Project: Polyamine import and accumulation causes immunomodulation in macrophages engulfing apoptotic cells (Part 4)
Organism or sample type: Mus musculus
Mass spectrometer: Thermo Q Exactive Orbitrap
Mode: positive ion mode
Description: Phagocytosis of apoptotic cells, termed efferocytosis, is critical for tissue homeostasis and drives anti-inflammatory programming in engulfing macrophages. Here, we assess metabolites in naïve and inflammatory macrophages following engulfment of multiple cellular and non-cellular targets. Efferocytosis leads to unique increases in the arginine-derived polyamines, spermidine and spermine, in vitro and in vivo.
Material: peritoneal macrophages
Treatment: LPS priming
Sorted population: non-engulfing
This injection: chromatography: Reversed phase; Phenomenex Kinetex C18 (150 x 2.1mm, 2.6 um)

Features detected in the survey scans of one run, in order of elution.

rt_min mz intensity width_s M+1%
3.71 155.092 4.3e4 10 -
3.71 225.097 4.2e4 4 -
3.71 137.058 3.8e4 1 -
3.71 139.050 3.7e4 7 -
3.71 186.087 3.7e4 2 -
3.71 152.045 3.4e4 4 -
3.71 73.066 3.1e4 11 -
3.71 197.067 3.0e4 2 -
3.71 192.124 2.4e4 8 -
3.71 119.082 2.2e4 8 -
3.71 187.126 2.1e4 31 -
3.71 141.053 2.1e4 11 -
3.71 166.080 2.1e4 11 -
3.72 163.097 1.4e6 4 -
3.72 95.061 9.6e5 3 -
3.72 82.053 1.9e5 2 -
3.72 149.071 2.2e4 4 -
3.74 703.505 3.1e4 3 -
3.74 228.195 2.5e4 6 -
3.74 83.065 9.5e4 4 -
3.74 146.071 3.6e4 3 -
3.74 132.055 3.4e4 1 -
3.74 118.065 2.3e4 3 -
3.75 681.492 2.0e4 3 -
3.77 90.977 9.8e5 2 -
3.77 146.980 8.8e5 2 -
3.77 158.964 6.5e5 1 -
3.77 206.893 5.9e4 2 -
3.77 80.949 1.0e6 2 -
3.78 217.104 1.5e6 2 -
3.78 222.954 9.0e5 1 -
3.78 413.884 8.9e5 1 -
3.78 249.914 8.1e5 1 -
3.78 65.020 8.1e5 1 -
3.78 345.896 8.0e5 1 -
3.78 317.901 7.9e5 1 -
3.78 95.061 7.8e5 2 -
3.78 277.909 7.7e5 1 -
3.78 194.117 6.9e5 1 -
3.78 87.056 6.8e5 3 -
3.78 162.907 6.4e5 1 -
3.78 221.993 6.3e5 6 -
3.78 354.931 5.9e5 2 -
3.78 98.072 5.8e5 1 -
3.78 126.066 4.6e5 1 -
3.78 176.143 4.1e5 1 -
3.78 327.180 3.2e5 1 -
3.78 200.972 2.5e5 1 -
3.78 136.087 1.4e6 2 -
3.78 152.118 1.3e6 2 -
3.78 87.092 1.2e6 2 -
3.78 85.077 1.2e6 1 -
3.78 125.071 1.2e6 2 -
3.78 129.102 1.2e6 2 -
3.78 73.077 9.9e5 2 -
3.78 139.098 9.7e5 2 -
3.78 149.107 9.7e5 2 -
3.78 163.097 9.3e5 2 -
3.78 151.098 8.9e5 1 -
3.78 116.082 8.5e5 1 -
3.78 99.092 8.5e5 2 -
3.78 139.123 8.2e5 2 -
3.78 126.103 8.2e5 2 -
3.78 136.112 7.9e5 3 -
3.78 139.086 7.2e5 2 -
3.78 234.040 6.8e5 4 -
3.78 177.113 5.9e5 2 -
3.78 332.330 5.8e5 2 -
3.78 289.176 5.6e5 1 -
3.78 180.113 5.6e5 1 -
3.78 178.122 5.6e5 2 -
3.78 102.067 5.5e5 3 -
3.78 191.129 5.5e5 2 -
3.78 151.123 5.2e5 2 -
3.78 130.159 5.2e5 4 -
3.78 102.068 5.0e5 1 -
3.78 147.091 4.8e5 2 -
3.78 151.086 4.3e5 2 -
3.78 194.128 4.1e5 1 -
3.78 127.123 4.1e5 2 -
3.78 128.082 4.1e5 1 -
3.78 174.102 3.9e5 2 -
3.78 190.108 3.8e5 2 -
3.78 122.072 3.6e5 2 -
3.78 155.081 3.0e5 1 -
3.78 179.117 2.9e5 1 -
3.78 192.113 2.4e5 1 -
3.79 162.102 1.3e6 2 -
3.79 113.108 1.1e6 2 -
3.79 313.320 9.8e5 2 -
3.79 330.202 7.8e5 2 -
3.79 92.005 7.7e5 1 -
3.79 176.118 7.3e5 2 -
3.79 88.113 7.2e5 2 -
3.79 83.058 6.3e5 2 -
3.79 293.998 6.1e5 2 -
3.79 105.954 5.6e5 2 -
3.79 135.091 5.0e5 2 -
3.79 178.134 5.0e5 2 -
3.79 326.936 4.7e5 2 -
3.79 134.071 3.8e5 2 -
3.79 125.972 1.4e6 2 -
3.79 329.917 1.4e6 3 -
3.79 237.457 1.3e6 1 -
3.79 138.541 1.2e6 2 -
3.79 145.980 1.2e6 1 -
3.79 190.489 1.2e6 2 -
3.79 108.081 1.1e6 2 -
3.79 480.845 1.1e6 1 -
3.79 165.991 1.1e6 2 -
3.79 164.118 1.1e6 3 -
3.79 99.969 1.1e6 2 -
3.79 289.888 1.1e6 2 -
3.79 103.956 1.0e6 2 -
3.79 194.985 1.0e6 2 -
3.79 135.031 1.0e6 1 -
3.79 202.996 1.0e6 2 -
3.79 219.975 1.0e6 2 -
3.79 114.518 9.1e5 2 -
3.79 232.004 8.8e5 2 -
3.79 177.489 8.4e5 1 -
3.79 326.878 8.3e5 2 -
3.79 130.035 8.1e5 3 -
3.79 317.924 7.3e5 1 -
3.79 211.010 7.2e5 2 -
3.79 325.936 6.4e5 2 -
3.79 207.501 6.0e5 4 -
3.79 153.959 5.9e5 3 -
3.79 192.022 5.0e5 5 -
3.79 159.986 4.0e5 2 -
3.79 248.055 3.7e5 6 -
3.79 203.129 3.5e5 2 -
3.79 188.118 3.2e5 2 -
3.80 117.959 1.2e6 2 -
3.80 230.139 1.2e6 3 -
3.80 131.021 1.2e6 2 -
3.80 199.014 1.2e6 1 -
3.80 235.459 1.1e6 2 -
3.80 176.952 1.1e6 2 -
3.80 316.938 9.0e5 1 -
3.80 331.913 8.9e5 2 -
3.80 195.019 7.3e5 5 -
3.80 117.027 7.0e5 2 -
3.80 93.504 6.6e5 2 -
3.80 107.026 6.3e5 2 -
3.80 190.133 5.0e5 2 -
3.80 190.957 4.7e5 4 -
3.80 302.920 4.0e5 2 -
3.80 114.559 1.3e6 2 -
3.80 157.988 1.2e6 2 -
3.80 108.523 1.2e6 2 -
3.80 167.505 1.1e6 2 -
3.80 154.967 9.9e5 4 -
3.80 131.023 9.5e5 3 -
3.80 171.005 9.5e5 2 -
3.80 124.956 9.4e5 3 -
3.80 150.996 9.1e5 4 -
3.80 320.885 9.0e5 2 -
3.80 164.067 8.6e5 2 -
3.80 129.525 7.4e5 2 -
3.80 179.014 7.3e5 3 -
3.80 106.029 7.1e5 2 -
3.80 73.532 6.7e5 2 -
3.80 87.510 6.2e5 3 -
3.80 96.515 5.7e5 3 -
3.80 70.013 5.6e5 4 -
3.80 115.527 4.4e5 1 -
3.81 82.023 1.4e6 1 -
3.81 313.928 1.3e6 3 -
3.81 224.987 9.3e5 6 -
3.81 154.485 9.1e5 2 -
3.81 123.545 8.3e5 2 -
3.81 327.917 7.8e5 2 -
3.81 302.913 6.5e5 2 -
3.81 113.036 5.9e5 3 -
3.81 166.486 5.4e5 3 -
3.81 127.544 5.1e5 7 -
3.81 191.014 4.9e5 3 -
3.81 524.369 4.8e5 5 -
3.81 89.002 3.7e5 3 -
3.81 216.980 3.4e5 3 -
3.82 90.007 1.5e6 3 -
3.82 326.919 1.4e6 2 -
3.82 168.998 1.3e6 4 -
3.82 196.993 1.3e6 4 -
3.82 193.503 1.0e6 4 37
3.82 137.000 9.1e5 3 -
3.82 203.021 8.6e5 2 -
3.82 154.983 8.2e5 1 -
3.82 119.523 6.9e5 3 -
3.82 193.999 6.6e5 5 -
3.82 99.011 6.6e5 3 -
3.82 91.028 6.4e5 3 -
3.82 171.993 5.9e5 1 -
3.82 310.161 5.9e5 2 -
3.82 399.763 5.1e5 2 -
3.82 129.959 4.8e5 3 -
3.82 181.503 4.0e5 2 -
3.82 137.539 3.6e5 2 -
3.82 154.979 3.2e5 4 -
3.82 137.987 1.3e6 4 -
3.82 222.016 1.2e6 3 -
3.82 154.996 1.1e6 3 -
3.82 154.995 9.0e5 3 -
3.82 153.011 8.2e5 3 -
3.82 116.015 7.9e5 3 -
3.82 155.987 7.6e5 3 -
3.82 189.489 6.9e5 3 -
3.82 163.491 6.4e5 3 -
3.82 341.923 6.4e5 3 -
3.82 96.961 5.4e5 3 -
3.82 174.494 5.3e5 2 -
3.82 242.021 4.6e5 4 -
3.82 220.462 4.0e5 2 -
3.82 111.985 3.3e5 2 -
3.82 178.026 3.2e5 2 -
3.83 115.016 9.2e5 2 -
3.83 128.951 7.5e5 4 -
3.83 481.980 1.4e6 3 -
3.83 154.983 9.4e5 4 -
3.83 90.006 6.8e5 4 -
3.83 117.024 5.4e5 4 -
3.83 107.031 5.2e5 7 -
3.83 107.518 2.9e5 2 -
3.84 119.014 1.3e6 6 -
3.84 115.017 1.2e6 7 -
3.84 99.013 1.1e6 3 -
3.84 154.985 8.0e5 3 -
3.84 202.509 7.2e5 4 -
3.84 525.007 4.9e5 4 -
3.84 192.976 4.6e5 3 -
3.84 84.067 4.0e5 5 -
3.84 138.495 3.6e5 4 -
3.84 219.499 3.6e5 3 -
3.84 188.511 3.5e5 5 -
3.84 67.996 3.2e5 2 -
3.84 354.931 3.2e5 8 -
3.84 95.061 2.7e5 6 -
3.84 311.969 4.5e5 2 -
3.84 195.122 3.3e5 8 -
3.85 286.905 3.9e5 3 -
3.85 280.914 1.2e6 10 -
3.85 173.030 6.0e5 13 -
3.85 254.915 4.4e5 5 -
3.85 307.963 4.3e5 6 -
3.85 367.990 3.9e5 6 -
3.85 249.912 3.5e5 6 -
3.85 123.551 3.3e5 3 -
3.85 302.019 2.9e5 3 -
3.85 127.023 2.1e5 3 -
3.86 241.883 7.1e5 11 -
3.86 344.013 4.8e5 4 -
3.86 279.969 3.4e5 5 -
3.86 326.936 3.1e5 6 -
3.86 295.918 2.7e5 2 -
3.86 285.909 1.9e5 5 -
3.86 381.985 2.4e5 7 -
3.86 225.986 2.2e5 4 -
3.86 126.030 2.0e5 2 -
3.86 314.943 1.8e5 4 -
3.86 198.010 1.7e5 5 -
3.87 281.913 3.5e5 8 -
3.87 169.088 2.1e5 3 -
3.87 266.937 1.4e6 6 -
3.87 98.985 4.1e5 7 -
3.87 140.010 3.6e5 9 -
3.87 354.840 2.6e5 6 -
3.87 143.997 2.0e5 7 -
3.87 152.082 1.9e5 7 -
3.87 234.169 1.1e5 1 -
3.89 211.135 3.4e5 5 -
3.89 67.996 1.4e5 3 -
3.90 194.117 3.3e5 14 -
3.90 116.036 1.9e5 8 -
3.90 276.026 1.9e5 7 -
3.90 185.114 2.3e5 34 -
3.90 209.119 2.3e5 5 -
3.90 329.029 1.8e5 6 -
3.90 412.867 1.4e5 3 -
3.91 194.096 3.4e5 5 -
3.91 85.077 2.4e5 3 -
3.91 114.517 2.4e5 6 -
3.93 189.979 4.2e5 9 -
3.93 149.082 1.4e5 2 -
3.93 110.003 1.7e5 3 -
3.93 191.977 1.6e5 7 -
3.94 110.009 2.8e5 4 -
3.94 183.982 2.7e5 2 -
3.94 163.491 1.9e5 7 -
3.94 123.545 1.6e5 2 -
3.94 145.035 6.2e5 24 -
3.94 199.029 4.1e5 7 -
3.94 115.123 3.1e5 20 -
3.94 173.956 2.8e5 3 -
3.94 109.026 1.8e5 3 -
3.94 141.138 1.7e5 3 -
3.94 211.003 1.6e5 3 -
3.94 111.538 1.1e5 3 -
3.95 182.976 7.5e5 4 -
3.95 131.929 6.0e5 6 -
3.95 461.813 2.8e5 8 -
3.95 231.993 2.1e5 8 -
3.95 98.509 1.8e5 3 -
3.95 97.969 1.2e6 2 -
3.95 183.985 1.0e6 7 -
3.95 112.520 9.7e5 3 -
3.95 214.986 7.4e5 6 -
3.95 182.973 3.9e5 3 -
3.95 139.998 3.5e5 11 -
3.95 98.516 3.0e5 6 -
3.95 234.459 2.4e5 11 -
3.95 216.982 2.0e5 9 -
3.95 119.517 2.0e5 3 -
3.95 311.969 1.7e5 7 -
3.95 317.889 1.5e5 5 -
3.95 203.021 1.5e5 3 -
3.95 198.010 1.4e5 2 -
3.95 109.516 1.2e5 5 -
3.96 133.033 3.3e5 7 -
3.96 171.959 2.7e5 4 -
3.96 303.899 1.5e5 3 -
3.96 110.026 9.4e5 6 -
3.96 96.961 4.7e5 12 -
3.96 103.956 2.6e5 9 -
3.97 69.496 1.8e5 6 -
3.97 114.519 1.8e5 8 -
3.97 105.954 1.5e5 2 -
3.97 109.027 1.5e5 3 -
3.97 77.043 1.4e5 3 -
3.97 170.961 8.1e5 7 -
3.97 161.494 5.3e5 10 -
3.97 136.021 3.6e5 24 -
3.97 181.993 3.3e5 14 -
3.97 189.489 2.8e5 4 -
3.97 120.026 2.6e5 9 -
3.97 458.872 2.5e5 14 -
3.97 277.859 2.4e5 6 -
3.97 241.001 2.2e5 9 -
3.97 249.938 2.1e5 11 -
3.97 133.520 1.9e5 3 -
3.97 147.983 1.6e5 8 -
3.97 313.907 1.4e5 2 -
3.97 225.007 1.2e5 2 -
3.98 329.917 9.1e5 13 -
3.98 182.993 8.5e5 25 -
3.98 211.987 7.4e5 5 -
3.98 188.000 6.6e5 29 -
3.98 120.015 5.2e5 17 -
3.98 308.857 4.5e5 5 -
3.98 291.998 4.0e5 8 -
3.98 396.901 3.9e5 11 -
3.98 199.975 3.6e5 11 -
3.98 310.854 3.6e5 4 -
3.98 185.492 3.5e5 9 -
3.98 190.966 3.0e5 37 -
3.98 173.956 2.7e5 3 -
3.98 505.748 2.6e5 5 -
3.98 246.861 2.4e5 13 -
3.98 164.979 2.3e5 22 -
3.98 331.914 2.1e5 12 -
3.98 117.025 1.9e5 5 -
3.98 387.813 1.9e5 3 -
3.98 133.927 1.8e5 42 -
3.98 433.818 1.8e5 9 -
3.98 67.996 1.6e5 5 -
3.98 420.786 1.5e5 4 -
3.98 92.504 1.5e5 3 -
3.98 117.028 1.2e6 6 -
3.98 127.023 3.4e5 5 -
3.98 113.959 2.1e5 7 -
3.98 137.998 1.9e5 15 -
3.98 322.882 1.8e5 6 -
3.98 197.013 1.6e5 9 -
3.98 112.956 1.6e5 5 -
3.98 210.127 1.4e5 3 -
3.98 227.010 1.1e5 3 -
3.98 182.017 1.1e5 4 -
3.99 111.023 9.0e5 11 -
3.99 130.050 1.1e5 3 -
3.99 135.530 1.2e6 15 -
3.99 182.991 7.6e5 5 -
3.99 242.021 6.1e5 11 -
3.99 316.890 3.7e5 6 -
3.99 182.996 3.4e5 12 -
3.99 193.988 3.2e5 12 -
3.99 113.007 2.1e5 3 -
3.99 150.056 2.0e5 2 -
3.99 313.945 1.7e5 4 -
3.99 141.952 1.6e5 2 -
4.00 97.969 1.1e6 9 -
4.00 250.972 3.7e5 14 -
4.00 153.998 3.7e5 14 -
4.00 332.910 3.5e5 13 -
4.00 395.794 3.3e5 9 -
4.00 211.016 2.7e5 12 -
4.00 98.016 2.2e5 14 -
4.00 125.025 1.8e5 11 -
4.00 167.154 1.3e5 5 -
4.00 171.034 2.1e5 22 -
4.00 115.519 1.9e5 14 -
